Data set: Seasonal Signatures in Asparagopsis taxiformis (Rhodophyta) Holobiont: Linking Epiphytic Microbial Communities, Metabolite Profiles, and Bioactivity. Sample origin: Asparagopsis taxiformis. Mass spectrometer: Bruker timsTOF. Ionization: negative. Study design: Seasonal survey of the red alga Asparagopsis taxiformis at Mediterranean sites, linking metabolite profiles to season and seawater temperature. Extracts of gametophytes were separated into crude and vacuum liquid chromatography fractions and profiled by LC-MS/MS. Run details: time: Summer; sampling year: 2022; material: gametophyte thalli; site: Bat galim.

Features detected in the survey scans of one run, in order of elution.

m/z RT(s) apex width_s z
241.218 510 1.5e5 6 1
414.907 511 6.3e3 5 -
342.266 512 1.2e4 7 1
405.187 512 1.2e4 7 1
391.205 512 5.4e3 6 -
389.206 512 4.6e3 6 -
353.307 514 2.1e4 8 1
545.199 514 1.8e4 6 1
531.184 514 1.2e4 6 -
448.891 515 8.3e4 6 1
336.327 515 1.2e4 6 -
408.313 515 7.9e3 6 -
433.333 517 1.8e4 5 1
484.306 520 7.9e3 5 -
279.233 523 2.7e4 6 1
305.198 527 4.7e4 53 1
412.343 527 1.3e4 5 -
352.322 527 1.0e4 5 -
351.204 527 4.9e3 26 -
267.233 528 3.1e4 10 1
356.281 528 2.5e4 7 1
351.291 528 1.1e4 6 -
534.303 528 6.1e3 6 -
379.071 529 7.0e3 6 -
381.069 529 6.9e3 6 -
428.339 531 4.3e3 10 -
549.150 532 4.2e3 7 -
427.057 534 6.8e4 7 1
538.959 534 5.1e3 6 -
711.198 534 4.4e3 13 1
725.214 535 9.8e3 20 1
345.073 538 5.9e3 9 -
255.233 539 1.5e6 7 1
585.529 539 1.8e4 7 1
284.260 539 1.1e4 35 -
323.221 539 5.2e3 7 -
676.270 541 1.1e4 36 1
525.244 541 4.5e3 10 -
870.948 541 4.3e3 17 -
361.215 542 5.7e3 9 -
690.284 544 3.8e4 35 1
739.229 544 1.0e4 16 1
461.364 544 8.2e3 9 1
672.293 545 5.7e3 19 1
658.278 546 7.0e3 20 1
461.327 548 6.9e3 7 -
331.057 550 3.0e4 7 1
828.892 550 5.9e3 19 1
281.249 552 2.0e5 9 1
753.245 552 5.5e3 18 1
715.040 552 4.8e3 11 -
874.898 552 4.6e3 16 -
573.230 554 4.5e4 9 1
559.214 554 3.8e4 11 1
295.265 554 1.5e4 9 1
549.185 554 8.2e3 9 -
558.209 554 5.9e3 7 -
701.017 554 4.9e3 12 -
736.994 554 4.4e3 12 -
370.299 554 4.4e3 7 -
738.990 554 4.2e3 12 -
569.226 555 3.2e4 20 1
415.162 555 1.3e4 20 1
555.210 555 7.6e3 14 1
603.187 555 7.2e3 29 -
617.203 555 7.0e3 24 1
509.205 555 4.8e3 20 -
695.313 557 1.0e6 7 1
681.297 557 4.4e5 7 1
700.325 557 8.8e4 23 1
680.319 557 1.3e4 23 -
671.269 557 9.4e3 7 -
447.135 557 8.7e3 7 -
516.289 557 8.3e3 25 1
460.348 557 8.1e3 7 -
441.323 559 5.6e3 10 1
686.309 561 1.2e5 27 1
640.304 561 6.2e3 27 1
666.303 562 6.2e3 27 -
126.905 564 1.9e6 124 -
172.911 564 9.2e4 11 -
407.266 564 8.8e4 59 -
467.287 564 2.6e4 56 -
480.235 564 1.8e4 7 -
186.926 564 1.7e4 9 -
526.241 564 1.1e4 7 -
516.212 564 1.1e4 7 -
540.257 564 6.8e3 7 -
323.260 564 4.4e3 7 -
453.271 566 2.8e4 37 1
494.350 566 9.4e3 7 -
372.823 566 4.7e3 16 -
631.218 566 4.4e3 22 -
269.249 568 8.2e4 18 1
583.241 568 4.1e4 9 1
577.181 568 1.5e4 9 1
553.136 568 1.4e4 9 1
563.165 568 1.4e4 9 1
429.178 568 1.3e4 19 1
523.220 568 6.0e3 15 1
408.268 570 2.5e4 59 -
443.243 570 2.5e4 41 1
409.265 570 9.4e3 59 -
468.290 570 8.1e3 59 -
479.375 571 3.4e4 8 1
465.359 571 1.0e4 6 -
258.844 573 4.9e3 13 -
242.177 575 6.7e4 12 -
157.124 575 3.6e4 12 -
658.278 575 2.8e4 13 1
672.294 575 1.8e4 11 1
431.281 575 1.4e4 7 -
470.969 577 5.1e3 11 -
597.257 579 1.9e4 13 1
579.390 579 4.7e3 10 -
433.333 581 1.4e4 7 -
443.194 581 6.0e3 18 1
720.295 581 5.4e3 12 1
295.265 584 1.2e5 7 1
226.835 585 5.2e3 22 -
435.349 585 4.4e3 6 -
228.833 587 1.2e4 20 -
230.831 587 5.4e3 20 -
369.301 588 1.4e4 8 1
415.322 588 5.4e3 7 -
554.235 590 5.6e3 7 -
540.219 590 4.7e3 7 -
493.353 592 2.0e4 7 -
479.338 592 1.3e4 7 -
473.283 594 9.6e4 8 1
658.277 594 5.3e4 11 1
672.293 594 2.8e4 9 1
733.368 594 2.0e4 6 1
611.272 594 8.1e3 13 -
612.274 594 7.9e3 11 1
488.257 594 5.4e3 9 -
700.324 596 2.0e5 13 1
516.288 596 3.0e4 15 1
640.303 596 2.5e4 15 1
417.322 596 2.5e4 8 1
417.201 596 1.4e4 53 1
476.276 596 1.3e4 16 1
496.282 596 1.3e4 16 1
391.021 596 1.1e4 13 -
403.307 596 9.6e3 8 -
556.301 596 9.4e3 15 1
680.318 596 9.1e3 16 -
332.297 596 8.2e3 13 1
313.295 596 8.2e3 18 -
405.037 596 8.2e3 13 -
536.294 596 4.6e3 16 1
305.004 596 4.3e3 16 -
283.264 597 7.7e5 7 1
686.309 597 4.4e5 15 1
385.260 597 2.2e4 7 1
613.560 597 1.9e4 7 1
676.278 597 1.1e4 15 1
666.303 597 7.2e3 16 1
637.021 597 6.3e3 11 1
674.994 597 5.3e3 9 -
557.095 597 4.8e3 11 -
423.385 601 4.4e3 7 -
477.359 603 2.3e4 7 1
463.343 603 1.2e4 7 1
495.333 603 7.4e3 6 -
353.216 605 1.3e4 15 -
800.853 605 6.9e3 15 1
397.333 605 6.2e3 13 1
405.286 605 6.2e3 74 -
523.399 605 5.9e3 8 -
838.827 607 7.0e3 15 1
836.829 607 4.6e3 17 1
545.458 610 2.4e4 6 -
507.405 610 1.2e4 6 -
138.940 610 1.2e4 9 -
140.938 610 1.0e4 9 -
493.390 610 6.1e3 8 -
451.294 612 1.0e4 117 1
439.322 612 7.2e3 13 1
720.295 614 1.0e4 9 1
508.365 614 9.9e3 7 -
328.286 614 5.3e3 9 -
309.280 616 7.2e3 13 -
310.276 618 1.1e4 11 -
311.297 620 1.2e4 7 -
392.316 620 1.1e4 13 1
503.375 620 5.1e3 7 -
489.360 620 4.4e3 7 -
441.337 621 7.1e3 6 -
136.892 621 5.2e3 59 -
325.311 621 4.4e3 9 -
389.310 623 1.5e5 84 1
375.294 623 9.1e4 72 1
367.231 623 1.2e4 16 1
459.327 623 8.2e3 8 -
424.344 625 7.7e3 6 -
832.324 625 4.7e3 33 1
818.308 627 4.3e3 31 -
686.309 629 1.9e5 14 1
700.325 629 8.3e4 14 1
297.280 629 1.8e4 7 -
450.323 629 1.1e4 13 1
553.372 629 8.0e3 18 1
491.374 629 6.4e3 9 -
567.391 629 6.1e3 13 1
391.022 629 5.9e3 14 -
465.187 629 4.9e3 33 -
405.037 629 4.3e3 14 -
134.895 631 1.3e4 64 -
467.317 631 8.5e3 7 -
540.256 631 7.7e3 7 -
288.779 633 7.2e4 42 -
290.776 633 2.2e4 44 -
196.843 633 1.1e4 63 -
198.840 633 7.7e3 65 -
840.843 633 7.1e3 9 -
802.868 633 5.5e3 11 -
804.866 633 5.3e3 11 -
838.843 633 5.1e3 11 -
329.289 634 9.1e4 46 1
668.319 636 2.3e4 11 1
682.334 636 9.7e3 11 1
461.363 636 6.0e3 11 -
426.359 640 2.6e4 7 -
440.375 640 2.1e4 7 -
720.295 640 9.9e3 13 1
380.354 640 8.6e3 6 -
413.293 640 4.6e3 6 -
734.310 640 4.4e3 13 -
112.986 642 2.9e4 92 -
459.327 642 5.3e3 11 -
479.375 642 4.5e3 11 -
326.271 643 4.4e4 9 1
311.296 643 1.7e4 11 -
736.290 643 1.2e4 11 1
282.281 643 1.1e4 9 -
344.281 643 9.2e3 15 1
493.390 643 5.1e3 7 -
489.359 643 4.9e3 7 -
118.918 645 2.2e4 100 -
124.924 645 1.8e4 20 -
126.922 645 1.5e4 40 -
505.390 645 8.0e3 7 -
496.163 645 7.7e3 8 -
491.375 645 6.9e3 7 -
550.380 645 6.4e3 9 -
732.295 645 5.0e3 9 -
162.983 647 2.3e4 8 -
542.168 647 1.1e4 8 -
532.140 647 7.4e3 8 -
534.304 647 6.8e3 8 -
534.137 647 5.9e3 8 -
381.248 647 5.8e3 9 -
161.101 647 5.6e3 51 -
556.184 647 5.0e3 8 -
116.929 649 8.7e4 57 -
172.911 649 4.8e4 9 -
117.929 649 1.0e4 55 -
114.934 649 5.7e3 55 -
481.307 649 5.2e3 11 -
544.207 649 4.7e3 7 -
182.989 649 4.2e3 178 -
380.715 651 2.6e4 53 -
534.178 651 2.0e4 7 -
536.175 651 1.2e4 7 -
107.994 651 6.8e3 7 -
336.328 653 1.5e5 7 1
396.349 653 1.7e4 7 -
232.925 653 5.4e3 7 -
172.958 655 5.2e3 30 -
654.303 656 6.7e4 9 1
484.306 656 4.3e4 9 1
501.415 656 4.5e3 62 1
320.999 656 4.2e3 13 -
509.362 658 1.7e5 25 1
701.595 658 1.1e5 42 1
677.550 658 8.5e4 24 1
239.078 658 3.9e4 62 1
587.340 658 3.3e4 44 1
598.276 658 2.9e4 14 1
864.522 658 2.6e4 18 1
840.478 658 2.6e4 22 1
653.460 658 2.5e4 22 1
804.501 658 2.4e4 21 1
365.165 658 1.7e4 65 1
505.390 658 1.4e4 7 -
491.375 658 9.9e3 7 1
705.582 658 9.0e3 22 1
481.427 658 8.6e3 7 -
821.647 658 8.0e3 28 1
569.329 658 7.2e3 21 1
729.626 658 6.3e3 41 1
417.341 658 5.0e3 76 -
525.311 658 4.7e3 62 1
221.067 658 4.6e3 52 -
357.320 658 4.3e3 31 -
419.152 658 4.2e3 90 -
718.315 660 2.0e6 14 1
704.300 660 1.8e6 14 1
312.291 660 5.3e5 14 1
694.271 660 3.9e5 14 1
473.386 660 2.6e5 63 1
533.407 660 1.6e5 56 1
423.028 660 8.1e4 14 1
533.353 660 7.0e4 33 1
850.507 660 4.3e4 19 1
641.574 660 3.6e4 37 1
409.012 660 3.4e4 16 1
785.670 660 3.2e4 56 1
551.363 660 2.6e4 34 1
593.374 660 2.4e4 49 1
453.272 660 2.1e4 36 1
658.293 660 1.9e4 14 1
578.270 660 1.4e4 13 1
611.330 660 1.2e4 37 1
677.450 660 1.1e4 33 1
638.288 660 1.0e4 14 1
138.940 660 1.0e4 9 -
831.676 660 1.0e4 75 1
597.369 660 9.4e3 22 1
140.938 660 9.2e3 11 -
547.422 660 8.0e3 79 1
701.543 660 6.7e3 23 1
719.552 660 6.0e3 16 1
715.419 660 5.4e3 11 1
509.262 660 5.4e3 57 1
710.266 660 4.8e3 13 -
718.575 660 4.5e3 15 2
737.471 660 4.2e3 25 1
765.557 660 4.2e3 21 1
519.391 662 3.4e5 93 1
687.579 662 1.8e5 62 1
617.483 662 9.4e4 77 1
579.358 662 4.1e4 66 1
869.347 662 1.5e4 6 -
715.610 662 9.4e3 66 1
761.579 662 6.9e3 57 1
723.455 662 6.6e3 61 1
682.334 662 6.0e3 12 -
549.383 662 5.5e3 61 -
452.018 662 4.8e3 8 -
328.287 662 4.5e3 11 -
663.521 662 4.2e3 26 1
493.391 664 4.0e5 7 1
479.375 664 3.0e5 7 1
449.295 664 5.0e4 103 1
401.343 664 2.9e4 7 -
433.369 664 2.5e4 7 1
648.313 664 1.9e4 10 1
469.346 664 1.5e4 7 -
668.319 664 1.5e4 10 1
419.354 664 1.2e4 7 -
662.328 664 1.1e4 10 1
451.380 664 9.4e3 7 -
663.489 664 8.5e3 82 1
477.360 664 4.4e3 11 -
425.364 666 5.6e3 13 -
311.296 667 5.6e4 8 -
337.312 670 8.8e4 7 1
242.791 670 7.2e3 7 -
240.793 670 6.0e3 7 -
564.345 670 5.2e3 6 -
434.309 671 3.9e4 7 1
543.270 671 1.0e4 5 1
100.934 671 7.2e3 97 -
557.286 671 6.5e3 5 -
559.284 671 5.5e3 5 -
343.021 671 4.7e3 7 -
364.322 674 4.0e4 7 1
530.467 675 5.4e3 25 -
483.325 677 7.1e4 7 1
473.296 677 6.7e4 7 1
497.341 677 2.3e4 7 -
477.291 677 8.0e3 7 1
437.320 677 7.8e3 7 -
499.339 677 7.5e3 7 -
620.283 677 4.2e3 7 -
422.328 678 4.2e4 7 1
282.281 681 4.8e4 10 1
672.274 681 1.0e4 10 1
700.325 683 8.3e4 11 1
529.464 683 1.5e4 27 -
516.289 683 8.7e3 11 1
495.325 683 5.7e3 7 -
686.309 684 2.7e5 11 1
676.280 684 1.4e4 11 1
640.301 684 5.4e3 14 1
476.277 684 4.4e3 9 -
437.320 689 1.4e4 10 1
497.341 691 1.2e5 9 1
483.325 691 9.3e4 9 1
473.296 691 1.9e4 7 -
475.294 691 1.2e4 7 1
507.406 694 4.7e3 10 -
237.916 699 4.9e3 15 -
236.917 700 3.0e4 13 -
376.856 700 4.9e3 12 -
238.912 701 1.8e4 13 -
122.969 701 1.0e4 10 -
318.885 701 6.0e3 8 -
